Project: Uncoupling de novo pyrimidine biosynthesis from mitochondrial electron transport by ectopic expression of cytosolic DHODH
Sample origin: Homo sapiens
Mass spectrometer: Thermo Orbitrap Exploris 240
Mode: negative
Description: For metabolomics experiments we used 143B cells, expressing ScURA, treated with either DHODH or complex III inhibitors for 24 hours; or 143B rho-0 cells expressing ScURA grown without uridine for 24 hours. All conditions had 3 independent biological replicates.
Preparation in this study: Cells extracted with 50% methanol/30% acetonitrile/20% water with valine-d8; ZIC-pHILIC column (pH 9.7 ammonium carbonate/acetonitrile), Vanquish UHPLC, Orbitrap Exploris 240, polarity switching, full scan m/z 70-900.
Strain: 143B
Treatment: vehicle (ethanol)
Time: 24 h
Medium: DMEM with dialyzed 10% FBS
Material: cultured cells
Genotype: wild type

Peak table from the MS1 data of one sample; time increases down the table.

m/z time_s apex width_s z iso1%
157.087 534 3.3e5 43 - -
226.863 535 1.3e6 19 - -
272.934 535 1.1e6 14 - -
392.904 535 8.8e5 10 - -
88.004 535 7.0e5 40 - -
370.910 535 5.9e5 10 - -
98.025 535 5.9e5 20 - -
791.321 536 1.6e6 7 - -
840.309 536 8.6e5 9 - -
115.040 536 7.2e5 21 - -
255.238 536 5.5e5 8 - -
216.929 537 8.4e5 27 - -
510.859 537 5.4e5 40 - -
570.910 537 3.6e5 12 - -
156.946 538 5.6e5 9 - -
131.035 538 3.8e5 8 - -
71.014 539 3.6e5 10 - -
115.004 541 8.8e5 13 - -
276.980 541 2.2e5 16 - -
80.965 542 5.4e5 32 - -
162.982 543 5.4e5 13 - -
118.993 543 2.5e5 12 - -
98.967 544 2.2e6 55 - -
145.062 544 1.6e5 7 - -
112.999 544 1.4e5 4 - -
534.804 545 2.0e5 7 - -
196.895 545 9.5e5 7 - -
213.150 545 3.7e5 10 - -
85.030 545 2.8e5 22 - -
706.813 545 2.0e5 10 - -
116.035 546 2.9e5 12 - -
171.066 546 1.9e5 8 - -
412.882 547 1.4e6 41 - -
610.800 547 9.3e5 13 - -
387.009 547 5.2e5 9 - -
168.991 547 3.1e5 8 - -
84.009 548 3.5e5 19 - -
189.052 548 2.4e5 7 - -
179.056 548 1.8e5 12 - -
289.033 549 9.3e5 10 - -
